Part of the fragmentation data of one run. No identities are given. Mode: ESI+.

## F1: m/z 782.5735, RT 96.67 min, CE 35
mass = [327.3491,371.2325,405.2949,437.6722,475.5211,502.5627,653.6163,723.5828,747.4757,765.4432]
intensity = [24,22,24,22,24,48,25,41,24,100]

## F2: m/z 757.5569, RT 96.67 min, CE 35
mass = [403.3140,421.4174,488.5096,521.3405,575.6498,660.7690,701.9360,714.0635,739.6871,740.5713]
intensity = [19,22,20,29,62,26,31,25,44,100]

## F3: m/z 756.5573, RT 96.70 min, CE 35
mass = [478.2415,496.7180,500.7163,542.4854,572.5199,696.0618,710.9836,737.7997,738.6002,739.7463]
intensity = [55,52,43,41,43,68,45,100,51,42]

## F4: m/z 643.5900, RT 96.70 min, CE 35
mass = [299.2113,356.9756,358.1635,373.0577,459.2356,464.1952,570.9340,598.0234,626.5781,627.3656]
intensity = [7,8,6,5,100,5,6,8,28,45]

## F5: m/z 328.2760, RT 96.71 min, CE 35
mass = [177.1291,213.0467,227.1468,246.1595,249.2602,268.3133,285.2400,286.3515,309.2639,310.2854]
intensity = [7,7,6,6,6,5,5,11,65,100]

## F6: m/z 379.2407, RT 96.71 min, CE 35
mass = [175.0253,189.1074,199.1164,225.1378,267.1379,273.2197,279.1331,280.1888,281.1306,295.2824]
intensity = [22,16,16,17,20,89,100,13,69,27]

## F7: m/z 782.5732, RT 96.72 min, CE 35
mass = [323.3524,371.9891,502.6943,533.3426,534.7047,698.3044,727.0333,749.4437,751.9383,765.2815]
intensity = [16,14,18,15,16,20,23,17,26,100]

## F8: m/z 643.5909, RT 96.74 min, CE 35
mass = [356.0045,373.4166,409.2494,446.1917,583.2490,599.1851,607.2562,612.8987,625.4078,626.7581]
intensity = [17,14,14,20,24,21,37,23,100,17]

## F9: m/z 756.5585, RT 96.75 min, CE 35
mass = [385.1505,409.4005,478.4670,485.1317,500.2438,613.4741,694.9721,728.6309,737.6530,738.3790]
intensity = [42,44,69,44,100,55,54,42,52,44]

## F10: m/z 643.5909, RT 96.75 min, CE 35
mass = [363.3218,375.2894,415.1705,459.3684,516.7835,520.9773,528.4767,569.7064,626.6334,627.5683]
intensity = [9,7,9,100,7,9,10,7,34,20]

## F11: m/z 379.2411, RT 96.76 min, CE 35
mass = [175.0967,189.0797,199.0776,255.2191,267.1492,273.2957,279.1415,280.1859,281.1267,295.2386]
intensity = [27,15,17,16,18,76,100,22,70,25]

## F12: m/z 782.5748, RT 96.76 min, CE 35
mass = [655.7748,675.1960,696.2288,711.3449,712.1421,723.5726,747.5643,750.6014,763.8298,765.5380]
intensity = [11,9,12,12,12,19,28,12,13,100]

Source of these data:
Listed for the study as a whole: Petroselinum crispum, blank sample
MS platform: LTQ-FT (Thermo Fisher Scientific)
Sample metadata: cultivar: Paramount; organism: Petroselinum crispum; tissue: root; treatment: cultivation shelf grown, 15N labeled
Project: LC-MS analysis of parsley
